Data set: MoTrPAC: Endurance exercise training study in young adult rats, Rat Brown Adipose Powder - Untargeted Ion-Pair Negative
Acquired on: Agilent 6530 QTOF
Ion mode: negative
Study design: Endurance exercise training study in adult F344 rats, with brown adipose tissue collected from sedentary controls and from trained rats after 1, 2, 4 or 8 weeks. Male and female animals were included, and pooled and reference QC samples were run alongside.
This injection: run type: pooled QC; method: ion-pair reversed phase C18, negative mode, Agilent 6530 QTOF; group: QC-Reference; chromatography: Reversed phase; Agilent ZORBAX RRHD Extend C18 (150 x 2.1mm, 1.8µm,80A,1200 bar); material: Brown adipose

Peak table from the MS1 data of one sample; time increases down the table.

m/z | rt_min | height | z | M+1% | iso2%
368.153 | 1.88 | 2.1e3 | - | - | -
396.979 | 1.88 | 1.8e3 | - | - | -
587.000 | 1.89 | 2.6e3 | - | - | -
522.968 | 1.93 | 2.7e3 | - | - | -
478.985 | 1.93 | 2.6e3 | - | - | -
680.958 | 1.93 | 2.2e3 | - | - | -
478.880 | 1.93 | 2.2e3 | - | - | -
540.003 | 1.93 | 2.0e3 | - | - | -
232.976 | 1.93 | 2.0e3 | - | - | -
516.953 | 1.94 | 6.1e3 | - | - | -
434.950 | 1.94 | 5.9e3 | - | - | -
505.000 | 1.94 | 4.0e3 | - | - | -
374.927 | 1.94 | 3.8e3 | - | - | -
534.917 | 1.94 | 3.4e3 | - | - | -
662.988 | 1.94 | 2.7e3 | - | - | -
714.891 | 1.94 | 2.1e3 | - | - | -
532.979 | 1.94 | 1.8e3 | - | - | -
231.978 | 1.94 | 1.8e3 | - | - | -
627.018 | 1.96 | 4.0e3 | - | - | -
143.991 | 1.96 | 3.5e3 | - | - | -
340.995 | 1.96 | 3.0e3 | - | - | -
472.864 | 1.96 | 2.2e3 | - | - | -
692.911 | 1.96 | 2.0e3 | - | - | -
618.925 | 1.96 | 2.0e3 | - | - | -
327.037 | 1.96 | 2.0e3 | - | - | -
470.882 | 1.96 | 1.9e3 | - | - | -
528.907 | 1.96 | 1.8e3 | - | - | -
422.997 | 1.98 | 5.9e3 | 1 | 27 | -
450.922 | 1.98 | 3.1e3 | - | - | -
550.890 | 1.98 | 3.1e3 | - | - | -
616.924 | 1.98 | 3.0e3 | - | - | -
552.887 | 1.98 | 2.7e3 | - | - | -
564.985 | 1.98 | 2.7e3 | - | - | -
734.928 | 1.98 | 2.7e3 | - | - | -
696.987 | 1.98 | 2.6e3 | - | - | -
375.996 | 1.98 | 2.6e3 | - | - | -
632.891 | 1.98 | 2.5e3 | - | - | -
146.966 | 1.98 | 2.5e3 | - | - | -
610.909 | 1.98 | 2.2e3 | - | - | -
802.976 | 1.98 | 2.0e3 | - | - | -
238.970 | 1.98 | 1.9e3 | - | - | -
600.956 | 1.98 | 1.9e3 | - | - | -
740.941 | 1.98 | 1.8e3 | - | - | -
482.983 | 1.99 | 7.1e3 | - | - | -
394.962 | 1.99 | 3.7e3 | - | - | -
494.939 | 1.99 | 2.9e3 | - | - | -
732.934 | 1.99 | 2.7e3 | - | - | -
518.951 | 1.99 | 2.7e3 | - | - | -
352.946 | 1.99 | 2.6e3 | - | - | -
634.888 | 1.99 | 2.5e3 | - | - | -
738.956 | 1.99 | 2.3e3 | - | - | -
270.943 | 1.99 | 2.3e3 | - | - | -
511.946 | 1.99 | 2.1e3 | - | - | -
636.882 | 1.99 | 2.1e3 | - | - | -
536.910 | 1.99 | 1.9e3 | - | - | -
387.027 | 2.01 | 6.9e3 | - | - | -
576.941 | 2.01 | 3.9e3 | - | - | -
223.020 | 2.01 | 3.2e3 | - | - | -
410.941 | 2.01 | 3.2e3 | - | - | -
632.956 | 2.01 | 3.2e3 | 1 | 33 | 63
396.875 | 2.01 | 2.9e3 | - | - | -
722.969 | 2.01 | 2.9e3 | - | - | -
594.935 | 2.01 | 2.5e3 | - | - | -
596.949 | 2.01 | 2.2e3 | - | - | -
416.938 | 2.01 | 2.1e3 | - | - | -
708.885 | 2.01 | 2.0e3 | - | - | -
468.887 | 2.01 | 2.0e3 | - | - | -
532.973 | 2.01 | 1.9e3 | - | - | -
530.911 | 2.01 | 1.9e3 | - | - | -
441.017 | 2.01 | 1.8e3 | - | - | -
498.982 | 2.03 | 6.3e3 | - | - | -
720.975 | 2.03 | 5.5e3 | - | - | -
305.023 | 2.03 | 5.4e3 | - | - | -
378.905 | 2.03 | 3.5e3 | - | - | -
436.946 | 2.03 | 3.3e3 | - | - | -
698.930 | 2.03 | 2.6e3 | - | - | -
650.932 | 2.03 | 2.4e3 | - | - | -
712.881 | 2.03 | 2.1e3 | - | - | -
590.942 | 2.03 | 2.1e3 | - | - | -
690.913 | 2.03 | 2.1e3 | - | - | -
622.003 | 2.03 | 2.0e3 | - | - | -
554.983 | 2.03 | 2.0e3 | - | - | -
514.953 | 2.03 | 2.0e3 | - | - | -
232.998 | 2.03 | 2.0e3 | - | - | -
641.976 | 2.03 | 2.0e3 | - | - | -
608.911 | 2.03 | 2.0e3 | - | - | -
432.950 | 2.03 | 1.9e3 | - | - | -
492.954 | 2.04 | 4.1e3 | - | - | -
656.953 | 2.04 | 4.0e3 | - | - | -
703.004 | 2.04 | 3.7e3 | 1 | 33 | -
414.978 | 2.04 | 3.6e3 | - | - | -
469.030 | 2.04 | 3.6e3 | - | - | -
496.973 | 2.04 | 3.5e3 | - | - | -
296.900 | 2.04 | 3.4e3 | - | - | -
334.975 | 2.04 | 3.1e3 | - | - | -
315.002 | 2.04 | 3.0e3 | - | - | -
644.987 | 2.04 | 2.8e3 | - | - | -
696.923 | 2.04 | 2.5e3 | - | - | -
508.937 | 2.04 | 2.4e3 | - | - | -
452.918 | 2.04 | 2.4e3 | - | - | -
403.022 | 2.04 | 2.4e3 | - | - | -
370.923 | 2.04 | 2.4e3 | - | - | -
412.934 | 2.04 | 2.2e3 | - | - | -
460.911 | 2.04 | 2.1e3 | - | - | -
457.999 | 2.04 | 1.8e3 | - | - | -
397.004 | 2.06 | 6.8e3 | - | - | -
416.977 | 2.06 | 5.3e3 | - | - | -
510.934 | 2.06 | 4.9e3 | - | - | -
250.972 | 2.06 | 4.2e3 | - | - | -
318.976 | 2.06 | 4.1e3 | - | - | -
321.019 | 2.06 | 3.4e3 | - | - | -
478.997 | 2.06 | 3.3e3 | - | - | -
572.965 | 2.06 | 2.9e3 | - | - | -
252.968 | 2.06 | 2.9e3 | - | - | -
674.940 | 2.06 | 2.8e3 | - | - | -
293.021 | 2.06 | 2.7e3 | - | - | -
652.927 | 2.06 | 2.2e3 | - | - | -
408.962 | 2.06 | 1.9e3 | - | - | -
538.932 | 2.06 | 1.9e3 | - | - | -
726.987 | 2.06 | 1.8e3 | - | - | -
612.905 | 2.06 | 1.8e3 | - | - | -
604.974 | 2.06 | 1.8e3 | - | - | -
621.002 | 2.08 | 6.6e3 | - | - | -
135.031 | 2.08 | 6.0e3 | - | - | -
476.965 | 2.08 | 5.7e3 | 1 | 34 | -
562.987 | 2.08 | 5.5e3 | - | - | -
558.968 | 2.08 | 5.2e3 | - | - | -
592.938 | 2.08 | 5.0e3 | - | - | -
580.984 | 2.08 | 4.8e3 | - | - | -
332.976 | 2.08 | 4.3e3 | - | - | -
598.957 | 2.08 | 4.1e3 | - | - | -
640.970 | 2.08 | 3.8e3 | - | - | -
614.925 | 2.08 | 3.6e3 | - | - | -
658.943 | 2.08 | 3.5e3 | 1 | 55 | -
218.007 | 2.08 | 3.4e3 | - | - | -
490.964 | 2.08 | 3.2e3 | - | - | -
662.985 | 2.08 | 3.1e3 | - | - | -
614.986 | 2.08 | 3.0e3 | - | - | -
512.931 | 2.08 | 2.7e3 | - | - | -
798.956 | 2.08 | 2.5e3 | - | - | -
554.875 | 2.08 | 2.2e3 | - | - | -
428.932 | 2.08 | 2.1e3 | - | - | -
709.018 | 2.08 | 2.0e3 | - | - | -
550.953 | 2.08 | 1.9e3 | - | - | -
816.921 | 2.08 | 1.9e3 | - | - | -
672.938 | 2.08 | 1.9e3 | - | - | -
574.951 | 2.09 | 6.9e3 | - | - | -
375.019 | 2.09 | 6.5e3 | - | - | -
714.959 | 2.09 | 3.9e3 | - | - | -
557.973 | 2.09 | 3.3e3 | - | - | -
532.924 | 2.09 | 3.3e3 | - | - | -
796.960 | 2.09 | 2.9e3 | - | - | -
210.923 | 2.09 | 2.6e3 | - | - | -
368.922 | 2.09 | 2.5e3 | - | - | -
560.988 | 2.09 | 2.2e3 | - | - | -
410.948 | 2.09 | 2.2e3 | - | - | -
618.914 | 2.09 | 2.1e3 | - | - | -
756.936 | 2.09 | 1.9e3 | - | - | -
578.938 | 2.09 | 1.9e3 | - | - | -
642.969 | 2.09 | 1.9e3 | - | - | -
778.926 | 2.09 | 1.9e3 | - | - | -
232.869 | 2.11 | 3.8e3 | - | - | -
314.873 | 2.11 | 2.1e3 | - | - | -
420.058 | 2.14 | 4.5e3 | - | - | -
378.010 | 2.14 | 2.5e3 | - | - | -
502.057 | 2.14 | 2.4e3 | - | - | -
524.045 | 2.14 | 1.9e3 | - | - | -
442.041 | 2.16 | 3.5e3 | - | - | -
460.014 | 2.16 | 2.8e3 | - | - | -
513.114 | 2.16 | 2.6e3 | - | - | -
438.031 | 2.16 | 2.5e3 | - | - | -
284.051 | 2.16 | 1.9e3 | - | - | -
491.132 | 2.18 | 6.7e3 | - | - | -
262.069 | 2.18 | 5.5e3 | 1 | 20 | -
497.152 | 2.18 | 4.1e3 | - | - | -
573.134 | 2.18 | 2.6e3 | - | - | -
366.055 | 2.18 | 2.1e3 | - | - | -
436.074 | 2.18 | 2.1e3 | - | - | -
531.087 | 2.18 | 2.1e3 | - | - | -
202.048 | 2.18 | 2.1e3 | - | - | -
466.032 | 2.18 | 2.0e3 | - | - | -
344.072 | 2.18 | 1.9e3 | - | - | -
409.129 | 2.19 | 6.9e3 | - | - | -
339.163 | 2.19 | 5.4e3 | - | - | -
480.202 | 2.19 | 5.3e3 | - | - | -
427.101 | 2.19 | 4.1e3 | - | - | -
473.062 | 2.19 | 3.1e3 | 1 | 45 | -
476.075 | 2.19 | 2.5e3 | - | - | -
405.103 | 2.19 | 2.5e3 | - | - | -
500.167 | 2.19 | 2.0e3 | - | - | -
662.176 | 2.19 | 1.8e3 | - | - | -
383.125 | 2.21 | 7.8e3 | - | - | -
289.184 | 2.21 | 7.5e3 | - | - | -
356.029 | 2.21 | 3.4e3 | - | - | -
518.246 | 2.21 | 3.4e3 | - | - | -
498.172 | 2.21 | 2.8e3 | - | - | -
342.174 | 2.21 | 2.7e3 | - | - | -
492.240 | 2.21 | 2.7e3 | - | - | -
392.152 | 2.21 | 2.5e3 | - | - | -
639.298 | 2.21 | 2.4e3 | - | - | -
